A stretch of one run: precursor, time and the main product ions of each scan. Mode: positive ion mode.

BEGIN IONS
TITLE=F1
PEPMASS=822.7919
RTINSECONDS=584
110.900 155
120.849 155
124.928 155
151.906 155
167.073 155
201.999 155
205.026 155
249.187 155
250.732 155
263.266 155
267.035 155
269.930 155
329.833 155
342.042 155
372.447 155
438.764 155
466.401 155
472.824 155
474.295 155
476.188 155
491.555 155
523.494 444
526.908 244
549.511 999
551.529 666
577.559 444
726.864 400
822.786 488
END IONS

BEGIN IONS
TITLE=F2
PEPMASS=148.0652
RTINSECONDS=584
41.041 90
46.030 77
54.913 77
55.907 77
56.051 360
56.985 77
63.020 77
63.994 77
64.933 77
67.057 77
69.046 77
73.062 77
74.024 77
77.042 77
79.998 77
84.047 999
85.055 180
86.036 77
90.034 77
91.932 77
92.129 77
92.937 77
95.033 77
95.953 77
99.877 77
106.907 270
110.911 90
120.038 90
END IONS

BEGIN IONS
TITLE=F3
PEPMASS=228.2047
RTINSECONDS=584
41.044 428
56.035 500
57.030 500
65.089 500
83.004 428
84.043 500
85.047 428
93.074 999
123.081 500
153.076 428
153.884 428
153.995 500
156.062 428
157.847 428
162.821 428
164.129 428
165.102 428
168.079 428
169.094 428
172.876 428
173.179 428
175.061 428
175.899 428
177.992 428
178.864 428
179.033 428
194.145 500
216.149 500
END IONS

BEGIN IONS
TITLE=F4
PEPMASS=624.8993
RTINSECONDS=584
156.909 500
158.024 500
164.962 500
221.098 500
222.094 500
226.918 500
228.243 500
236.906 500
240.726 500
240.907 500
248.844 500
265.318 500
289.839 500
295.105 500
345.840 500
348.991 500
362.707 500
419.070 500
428.245 500
440.494 500
440.818 500
444.526 500
448.982 500
467.787 500
477.063 500
478.987 500
528.894 999
606.871 999
END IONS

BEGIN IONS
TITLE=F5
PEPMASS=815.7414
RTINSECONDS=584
172.087 176
196.048 176
203.863 176
225.146 176
236.089 176
249.272 176
256.830 176
283.129 176
288.064 176
292.753 176
298.157 176
300.891 176
324.776 176
332.071 176
337.148 176
344.850 176
348.884 176
349.793 176
362.796 176
425.249 353
426.125 176
439.804 353
526.837 176
541.689 176
550.668 176
588.586 353
712.805 353
815.743 999
END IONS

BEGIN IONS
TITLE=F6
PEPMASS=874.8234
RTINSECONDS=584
149.996 138
159.114 138
170.957 138
176.067 138
206.173 138
216.775 138
222.035 138
227.965 138
265.930 138
278.156 138
313.736 138
316.782 138
319.658 138
323.226 138
328.696 138
393.663 138
394.266 138
396.378 138
402.736 138
413.438 138
414.831 138
575.525 414
577.533 552
601.551 414
603.580 276
781.043 276
815.776 276
874.817 999
END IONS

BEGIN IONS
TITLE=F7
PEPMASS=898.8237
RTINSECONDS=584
133.861 147
136.970 147
169.902 147
226.961 147
229.775 147
243.262 147
268.853 147
274.717 147
286.692 147
289.286 147
365.426 147
370.413 147
373.131 147
376.996 147
409.160 147
414.033 147
456.280 147
465.037 293
466.739 147
475.843 147
551.546 293
599.529 587
601.544 859
603.566 293
791.347 293
880.834 293
881.794 293
898.823 999
END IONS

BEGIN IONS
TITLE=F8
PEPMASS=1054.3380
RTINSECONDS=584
212.194 500
232.973 500
234.128 500
236.253 500
261.775 500
264.872 999
265.247 500
270.020 500
274.896 500
280.821 500
281.056 500
298.096 500
299.136 500
303.681 999
305.020 500
316.950 500
355.093 999
365.827 500
369.133 999
383.348 500
405.875 500
408.254 500
411.221 500
412.236 500
435.412 999
503.121 999
659.026 999
898.797 999
END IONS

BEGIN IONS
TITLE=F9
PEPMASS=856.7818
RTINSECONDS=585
47.933 165
54.045 165
66.982 165
169.893 165
191.962 165
193.867 165
233.991 165
337.096 165
385.017 165
423.431 165
429.401 165
453.185 165
469.728 165
478.323 165
509.490 165
512.854 165
537.507 165
569.164 165
581.064 165
590.292 165
606.089 165
612.357 165
618.147 165
644.345 165
693.760 165
724.616 165
739.036 165
856.788 999
END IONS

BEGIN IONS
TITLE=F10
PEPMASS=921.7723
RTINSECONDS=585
135.896 666
136.024 666
186.829 666
221.090 666
222.094 666
242.124 666
249.949 666
250.779 666
295.112 666
316.960 666
323.259 666
369.151 666
372.220 666
373.843 666
404.808 666
416.074 666
497.021 666
510.454 666
518.974 666
524.518 666
526.064 666
649.546 666
651.539 666
674.590 666
679.359 666
682.252 666
867.844 999
885.788 999
END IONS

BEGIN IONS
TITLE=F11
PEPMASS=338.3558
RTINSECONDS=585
55.054 160
57.072 240
67.055 160
69.073 240
71.085 240
72.042 160
78.991 160
81.073 160
83.088 320
86.062 160
93.072 160
95.086 240
97.104 999
100.082 160
107.089 160
109.105 240
111.082 240
114.094 160
121.106 160
123.122 80
125.101 160
135.126 160
149.139 160
182.092 160
183.087 160
185.839 160
242.936 160
338.359 160
END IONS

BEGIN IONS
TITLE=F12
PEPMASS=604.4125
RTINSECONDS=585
143.022 500
151.147 500
154.942 500
163.158 500
164.201 500
165.193 500
174.918 500
180.144 500
198.951 500
200.834 500
206.856 500
207.117 500
219.767 500
240.138 500
244.801 500
249.168 500
255.755 999
263.173 999
309.835 999
348.401 500
348.991 500
351.911 500
355.877 500
357.231 500
364.068 500
400.420 999
482.957 500
558.223 999
END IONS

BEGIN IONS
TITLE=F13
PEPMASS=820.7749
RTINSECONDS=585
111.106 666
173.864 666
197.850 666
206.955 333
210.182 333
219.224 333
224.901 666
365.190 333
365.663 666
369.438 333
372.445 333
374.376 333
382.446 333
384.350 333
384.725 333
392.059 333
398.971 333
402.998 333
412.327 333
416.510 333
427.004 333
442.534 666
470.206 666
542.854 666
547.494 999
549.521 999
601.323 666
640.494 666
END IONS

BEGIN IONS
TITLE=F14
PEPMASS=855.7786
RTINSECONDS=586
56.913 226
62.912 226
87.922 226
194.896 113
195.151 113
204.076 113
269.775 113
271.340 113
272.838 113
277.995 113
287.111 113
297.972 113
306.165 113
307.832 113
315.990 113
319.020 113
320.010 113
321.913 226
322.799 113
324.136 113
339.775 113
341.783 113
343.195 113
451.762 226
542.441 226
549.508 226
837.884 226
855.776 999
END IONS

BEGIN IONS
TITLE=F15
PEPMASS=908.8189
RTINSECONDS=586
166.861 93
172.098 93
199.072 93
200.037 93
210.953 93
221.086 93
221.872 93
223.178 93
229.860 93
237.272 93
242.255 93
244.812 93
250.176 93
286.932 186
356.087 186
415.980 93
423.972 93
425.252 93
436.480 93
442.416 93
451.433 93
453.376 93
461.470 93
468.741 93
549.989 186
560.969 186
783.672 186
908.823 999
END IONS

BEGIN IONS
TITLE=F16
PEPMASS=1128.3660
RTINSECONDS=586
72.088 500
207.143 250
217.098 250
217.809 250
218.006 250
221.094 250
222.253 250
232.079 250
251.897 250
263.253 250
288.706 250
299.153 250
302.793 250
308.676 250
327.393 250
331.377 250
341.848 250
345.701 250
346.776 250
419.352 500
429.098 749
908.823 749
920.503 500
972.928 500
1020.847 500
1029.974 500
1065.390 500
1128.377 999
END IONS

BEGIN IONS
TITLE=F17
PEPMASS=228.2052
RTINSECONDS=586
41.068 500
43.043 500
45.070 500
53.936 500
57.034 999
65.881 500
67.056 999
68.957 500
69.074 500
80.040 500
81.072 500
83.087 999
89.039 500
90.086 500
91.030 500
93.076 999
95.086 999
96.044 500
97.077 500
107.064 500
109.106 500
111.082 999
118.878 500
119.079 500
125.096 500
127.072 500
128.157 500
131.838 500
END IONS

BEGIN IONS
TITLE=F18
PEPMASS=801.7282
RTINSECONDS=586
154.809 200
176.856 200
189.834 200
192.038 200
195.957 200
197.783 200
207.910 200
209.047 200
258.046 200
285.199 200
296.025 200
296.964 200
303.906 200
364.184 200
373.726 200
395.682 400
413.124 200
421.149 200
422.480 200
437.252 200
439.942 200
521.458 200
524.035 200
524.756 200
551.599 400
566.926 400
676.808 400
801.735 999
END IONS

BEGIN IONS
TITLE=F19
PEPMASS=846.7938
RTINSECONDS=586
181.821 666
186.044 333
188.200 333
242.266 333
251.083 333
257.089 333
259.187 333
261.075 333
266.280 333
267.194 333
272.341 333
276.065 333
277.777 333
353.046 666
353.699 333
381.152 666
401.262 666
417.127 333
418.960 333
424.435 333
426.499 333
426.702 333
547.500 666
549.524 666
575.552 666
602.096 666
801.727 999
810.890 666
END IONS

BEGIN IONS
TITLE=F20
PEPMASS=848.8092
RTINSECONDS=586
103.911 400
122.838 400
322.983 400
347.321 400
420.420 200
438.299 200
442.233 200
445.944 200
454.996 200
458.074 200
464.497 200
465.837 200
468.452 200
477.748 200
479.036 200
482.892 200
487.039 200
493.362 200
514.319 400
522.967 400
549.518 599
575.525 400
577.529 799
591.525 400
676.552 400
804.435 400
815.635 400
848.797 999
END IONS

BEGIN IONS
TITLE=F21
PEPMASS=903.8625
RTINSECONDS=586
179.818 155
187.922 155
188.912 155
189.200 155
196.134 155
237.099 155
260.043 155
261.743 155
262.772 155
265.252 155
266.115 155
266.992 155
362.242 155
426.174 155
433.145 311
451.980 311
456.253 155
462.921 155
465.761 155
592.154 155
603.545 622
604.564 999
606.552 155
620.560 311
731.605 311
777.986 311
849.796 311
886.825 311
END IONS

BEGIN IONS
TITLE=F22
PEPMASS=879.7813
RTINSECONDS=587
46.065 60
341.362 60
355.944 38
367.194 38
377.280 38
378.381 38
382.806 38
388.065 38
399.212 38
400.069 38
407.695 38
414.433 38
426.484 38
428.335 38
430.097 38
430.499 38
431.444 60
432.391 38
438.443 38
459.932 60
568.333 60
578.560 98
580.566 60
605.580 60
606.587 136
627.459 60
861.871 60
879.771 999
END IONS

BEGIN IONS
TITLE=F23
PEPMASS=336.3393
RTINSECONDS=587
101.864 500
107.087 500
109.886 500
111.048 500
113.904 500
114.845 500
123.067 500
123.926 999
126.057 500
129.021 500
131.898 500
132.834 500
133.866 500
136.018 500
136.996 500
141.093 500
151.864 500
153.971 500
154.840 500
155.157 500
157.052 500
160.897 500
167.942 500
168.146 500
175.161 500
176.942 500
179.065 500
188.973 500
END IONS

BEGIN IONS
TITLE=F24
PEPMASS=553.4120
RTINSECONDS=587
156.891 250
167.209 250
170.807 250
175.115 250
177.116 250
183.862 250
191.153 250
205.947 250
207.072 250
208.005 250
222.056 250
227.141 500
235.877 250
244.891 250
245.781 250
249.931 250
253.884 250
255.043 250
263.209 250
275.824 250
277.974 250
278.091 250
281.026 250
283.938 250
286.107 250
313.191 999
397.075 500
520.588 500
END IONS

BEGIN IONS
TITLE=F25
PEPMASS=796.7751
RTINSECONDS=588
168.077 333
174.985 333
177.934 333
179.225 333
183.034 333
185.137 333
192.132 333
198.014 333
207.803 333
209.236 333
270.096 333
311.363 333
313.186 333
316.115 333
374.161 333
428.088 333
436.964 333
438.967 666
474.807 666
496.476 666
500.898 666
523.485 999
537.504 666
551.536 999
604.892 666
689.130 666
700.859 666
760.803 666
END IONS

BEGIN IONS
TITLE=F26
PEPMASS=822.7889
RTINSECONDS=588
45.915 500
167.937 500
303.265 500
392.902 250
395.240 250
399.870 250
401.921 250
405.470 250
407.944 250
409.729 250
412.961 250
414.928 250
419.464 250
421.118 250
421.357 250
422.711 250
422.939 250
423.671 250
471.042 500
521.496 500
523.510 500
549.518 999
551.533 999
562.248 500
577.567 749
635.635 500
710.121 500
726.876 749
END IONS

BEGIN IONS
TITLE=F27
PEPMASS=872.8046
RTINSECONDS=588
101.923 318
197.811 318
220.144 318
284.971 477
295.366 159
298.084 159
299.683 159
300.764 159
302.057 159
306.084 318
314.034 318
336.836 318
353.231 318
461.483 318
468.285 318
490.531 318
500.926 318
539.258 318
551.529 477
573.517 318
575.532 999
599.536 636
612.329 318
716.975 318
776.897 318
850.833 318
855.780 477
872.815 795
END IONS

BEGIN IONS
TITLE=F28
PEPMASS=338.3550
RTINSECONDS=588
41.040 283
43.056 283
57.071 709
67.052 425
69.073 709
71.087 567
79.053 283
81.073 567
83.090 999
85.104 567
86.062 425
88.078 283
93.074 283
95.089 283
97.105 709
100.081 425
109.106 283
111.127 425
114.095 425
121.107 567
123.122 283
125.104 283
128.108 425
135.118 283
136.957 283
139.120 283
149.137 567
163.154 283
END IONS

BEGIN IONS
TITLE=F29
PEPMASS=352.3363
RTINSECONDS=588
85.069 999
95.088 999
139.160 500
140.959 500
144.163 500
146.867 500
147.102 500
149.128 500
149.862 500
153.036 500
154.834 500
157.971 500
159.057 500
161.131 999
168.105 500
171.865 500
173.925 500
180.037 500
183.080 500
185.198 500
186.027 999
187.102 500
196.061 500
198.175 500
201.947 500
205.057 500
282.845 999
316.188 999
END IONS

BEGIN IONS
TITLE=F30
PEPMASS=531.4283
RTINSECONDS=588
51.978 500
71.084 500
105.002 999
123.014 500
133.822 250
135.026 250
136.013 250
138.152 250
143.898 250
157.950 250
159.000 250
161.025 250
161.136 250
161.872 250
165.947 250
168.134 250
189.234 500
222.914 500
232.145 250
236.122 250
238.167 250
241.097 250
242.802 250
275.311 250
302.874 500
335.221 500
489.878 500
497.059 500
END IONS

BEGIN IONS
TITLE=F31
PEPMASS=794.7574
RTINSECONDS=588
114.843 666
163.006 666
181.834 666
195.890 666
257.227 666
264.127 666
322.231 333
328.936 666
348.278 666
369.114 666
373.023 666
410.219 666
492.080 666
521.487 666
523.498 999
549.512 999
550.649 666
551.520 666
569.355 666
599.475 666
619.637 666
619.871 666
662.179 666
673.861 666
695.468 666
700.239 666
701.995 666
794.751 666
END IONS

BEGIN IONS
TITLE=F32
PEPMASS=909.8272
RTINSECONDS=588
41.920 135
54.059 135
227.883 135
295.929 135
299.700 135
303.752 135
320.214 135
382.380 135
400.691 135
410.466 135
439.300 135
443.845 68
446.063 68
447.067 68
447.661 68
449.712 68
449.969 68
451.870 68
452.482 68
456.296 68
457.116 68
458.962 68
526.831 135
543.002 135
774.963 135
855.678 135
873.181 135
909.824 999
END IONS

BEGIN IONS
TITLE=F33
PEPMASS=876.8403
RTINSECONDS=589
95.118 61
113.931 61
175.968 61
180.909 61
228.930 61
271.019 61
294.962 61
311.800 61
317.894 61
318.779 61
344.417 61
354.204 61
384.700 61
397.826 61
400.885 61
507.211 61
526.016 61
534.966 61
539.281 61
573.094 61
575.397 61
575.529 91
577.543 999
579.555 91
602.541 61
603.559 491
605.581 122
876.839 391
END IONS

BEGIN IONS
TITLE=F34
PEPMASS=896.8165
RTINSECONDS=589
54.931 400
180.839 400
208.054 400
244.905 400
251.911 400
265.252 400
265.873 400
273.737 400
306.008 400
326.986 400
340.682 400
360.273 400
401.180 400
403.125 400
411.769 400
418.785 400
479.686 400
480.083 400
509.173 400
534.546 400
551.530 400
556.634 400
579.568 400
597.515 599
599.526 999
601.538 599
679.062 400
879.788 999
END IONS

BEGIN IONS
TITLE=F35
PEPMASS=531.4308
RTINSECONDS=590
57.073 149
71.087 227
73.030 149
85.101 227
85.983 149
91.982 149
97.104 149
105.002 999
107.016 149
111.122 149
113.134 298
123.019 149
125.134 149
248.950 78
250.176 78
250.837 78
253.181 78
253.913 78
254.144 78
264.239 149
291.221 149
298.159 149
345.231 149
353.081 149
356.092 149
418.224 149
421.112 149
492.179 149
END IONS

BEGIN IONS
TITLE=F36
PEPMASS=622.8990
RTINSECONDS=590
139.862 219
178.210 219
278.081 114
283.181 114
284.786 114
285.354 114
287.876 114
289.935 114
306.883 114
307.038 114
307.972 114
310.062 114
310.887 114
311.720 114
320.719 219
321.992 219
344.944 219
378.920 219
405.804 219
422.096 219
424.783 219
484.054 219
508.893 333
526.915 999
543.240 219
586.886 219
601.841 219
604.903 739
END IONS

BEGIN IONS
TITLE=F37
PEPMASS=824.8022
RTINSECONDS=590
46.065 153
60.061 153
93.884 153
116.934 153
249.980 153
251.166 153
356.262 153
420.700 153
427.123 80
427.673 80
436.965 153
451.849 80
456.932 80
474.079 153
495.828 153
523.498 153
524.511 153
527.948 153
537.507 233
551.526 999
552.537 153
565.536 153
578.205 153
579.548 153
671.229 153
675.865 153
717.823 387
791.336 153
END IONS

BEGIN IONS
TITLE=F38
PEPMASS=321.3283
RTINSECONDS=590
142.018 500
143.001 500
143.140 500
145.899 500
146.133 500
147.032 500
147.883 500
148.830 500
149.031 500
153.005 500
154.070 500
156.106 500
157.992 500
160.892 500
162.873 500
163.167 500
164.890 500
165.137 500
167.908 500
180.186 500
182.073 500
182.187 500
182.924 500
183.078 500
184.950 500
185.103 500
239.822 999
246.835 999
END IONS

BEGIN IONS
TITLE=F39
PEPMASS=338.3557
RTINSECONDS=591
43.054 425
55.053 269
57.069 402
67.055 247
69.071 694
71.087 329
72.083 120
81.072 324
83.087 999
85.103 202
86.060 120
93.074 150
95.088 425
97.103 632
100.077 150
107.090 234
109.104 191
111.115 176
114.093 172
121.103 279
123.119 150
125.101 191
128.113 170
135.118 311
149.141 150
177.165 120
321.324 150
338.354 150
END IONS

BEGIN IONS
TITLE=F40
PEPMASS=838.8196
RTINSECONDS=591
111.121 500
283.273 500
314.254 250
316.920 250
319.038 250
324.086 250
324.326 250
327.169 250
327.302 250
328.169 250
331.134 250
332.340 250
332.896 250
335.043 250
338.370 250
356.265 250
359.407 250
359.751 250
363.018 250
365.905 250
380.697 500
551.536 500
555.021 500
565.542 999
694.672 500
705.578 500
751.117 500
784.787 500
END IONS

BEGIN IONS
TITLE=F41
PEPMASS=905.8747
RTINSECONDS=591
43.062 325
245.962 325
292.734 325
345.968 163
346.130 163
346.876 163
351.414 163
351.767 163
355.091 325
357.956 163
358.837 163
362.392 163
364.313 325
364.423 163
395.428 163
400.671 163
402.885 163
429.107 325
548.639 163
603.577 325
604.561 999
605.577 488
606.570 488
626.495 325
632.616 325
674.580 163
688.861 325
838.849 325
END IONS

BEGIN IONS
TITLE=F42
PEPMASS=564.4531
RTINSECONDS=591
120.999 999
136.840 999
234.060 999
234.894 999
236.783 999
265.174 999
274.827 999
300.121 999
322.030 523
322.252 523
322.794 523
323.201 523
323.719 523
325.233 523
326.237 523
328.959 523
337.179 523
339.200 523
340.034 523
340.841 523
341.149 523
344.399 523
349.217 999
437.747 999
484.846 999
500.323 999
508.941 999
510.902 999
END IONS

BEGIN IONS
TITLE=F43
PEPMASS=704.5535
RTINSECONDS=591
64.028 344
76.935 344
80.088 344
112.979 344
141.949 524
163.828 344
184.079 868
188.808 344
226.149 344
263.146 344
272.131 344
279.908 344
297.064 344
308.913 344
309.815 344
325.180 344
335.120 344
355.083 344
369.400 344
385.809 344
478.001 344
506.727 344
539.846 344
553.532 344
606.809 344
621.405 344
632.818 344
704.556 999
END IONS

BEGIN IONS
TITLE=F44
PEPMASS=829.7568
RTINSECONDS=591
93.956 123
189.086 123
189.983 123
201.014 123
206.236 123
235.017 123
259.045 123
269.933 123
274.312 123
289.813 123
297.030 123
302.835 123
352.125 123
374.849 123
376.721 123
381.040 123
445.422 123
577.010 123
603.093 123
675.025 123
704.537 123
733.858 188
747.539 123
753.159 188
755.085 123
775.762 188
798.695 123
829.756 999
END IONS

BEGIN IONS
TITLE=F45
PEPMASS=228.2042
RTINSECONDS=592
44.934 184
55.056 999
65.039 184
67.056 868
69.071 368
70.984 184
81.072 868
83.090 280
92.125 184
95.086 464
109.101 280
112.032 96
114.982 96
115.998 96
118.958 96
119.150 96
120.913 96
122.033 96
123.123 96
125.064 96
131.082 96
132.111 96
133.033 96
134.091 96
136.065 96
139.075 96
197.823 184
210.105 184
END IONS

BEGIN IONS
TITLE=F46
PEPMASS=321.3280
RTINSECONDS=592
69.073 999
81.072 999
129.009 523
133.061 523
133.163 523
135.123 523
136.834 523
137.917 523
139.045 523
145.024 523
148.020 523
148.177 523
149.034 999
150.896 523
152.918 523
153.130 523
156.818 523
160.797 523
163.041 523
163.145 523
163.988 523
164.111 523
165.126 523
166.081 523
170.959 999
178.036 999
188.881 999
288.145 999
END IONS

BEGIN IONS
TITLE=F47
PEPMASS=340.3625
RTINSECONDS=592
44.050 761
48.057 500
72.089 500
87.044 500
90.055 999
95.086 500
123.998 500
127.114 500
127.927 500
139.042 500
140.018 262
144.816 262
148.003 262
150.088 262
163.068 262
168.112 262
168.898 262
172.108 262
172.898 262
175.910 262
223.979 761
250.997 761
262.954 500
270.931 500
273.196 500
274.137 500
318.012 500
340.361 500
END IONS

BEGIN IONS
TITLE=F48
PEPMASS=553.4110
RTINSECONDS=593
137.828 50
160.867 50
167.073 50
171.990 50
181.952 50
191.202 50
193.799 50
195.810 50
201.213 50
206.917 50
207.181 50
224.067 50
224.259 50
230.745 50
235.011 50
241.877 50
242.176 50
242.308 50
246.036 50
255.063 50
258.260 50
263.210 78
313.188 942
342.948 78
423.819 50
428.955 50
429.485 50
553.419 999
END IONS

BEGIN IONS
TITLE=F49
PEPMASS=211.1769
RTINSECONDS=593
55.056 500
58.074 500
60.076 500
60.988 500
65.964 500
70.071 500
72.029 500
81.073 999
83.003 500
88.106 500
98.990 500
103.008 500
107.090 999
108.054 500
109.076 500
123.083 500
125.069 500
138.126 500
140.101 500
142.839 500
147.034 500
147.996 500
148.948 500
150.093 500
154.151 500
167.051 500
169.099 500
173.879 500
END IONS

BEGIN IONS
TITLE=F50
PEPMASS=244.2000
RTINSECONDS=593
41.927 999
49.011 500
55.056 500
57.068 500
67.060 500
68.098 500
69.031 500
70.061 500
71.983 500
81.075 500
83.086 999
84.047 999
90.011 500
93.081 500
93.932 500
97.110 500
101.961 500
103.059 500
110.061 500
112.050 999
116.911 500
120.093 500
121.067 500
125.099 999
128.057 500
135.082 500
136.087 500
137.008 500
END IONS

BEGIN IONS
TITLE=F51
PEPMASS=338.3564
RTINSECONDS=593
43.054 166
55.056 200
57.073 562
67.056 166
69.073 672
71.087 679
72.083 166
81.072 478
83.088 999
85.103 309
86.061 99
93.072 166
95.088 399
97.103 792
100.078 282
107.089 417
109.104 224
111.118 522
114.095 281
121.106 456
123.120 133
125.101 287
128.111 133
135.119 357
139.118 166
149.137 328
153.133 133
338.357 166
END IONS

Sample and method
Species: Homo sapiens
Instrument: ABI Sciex 6600 TripleTOF
Preparation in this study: Cells extracted with acetonitrile:methanol:water 2:2:1 with labeled internal standards, homogenized, sonicated, dried, reconstituted in 50% acetonitrile; HILIC (BEH Amide) UPLC with TripleTOF 6600 IDA, positive mode.
Sample: strain: MCF-7; genotype: wild type; material: breast cancer cells; chromatography: Reversed phase; ACQUITY UPLC BEH Amide (100 x 2.1mm,1.7um)
Title: Untargeted metabolomic profile in control and YEATS4 knockdown MCF-7 cells
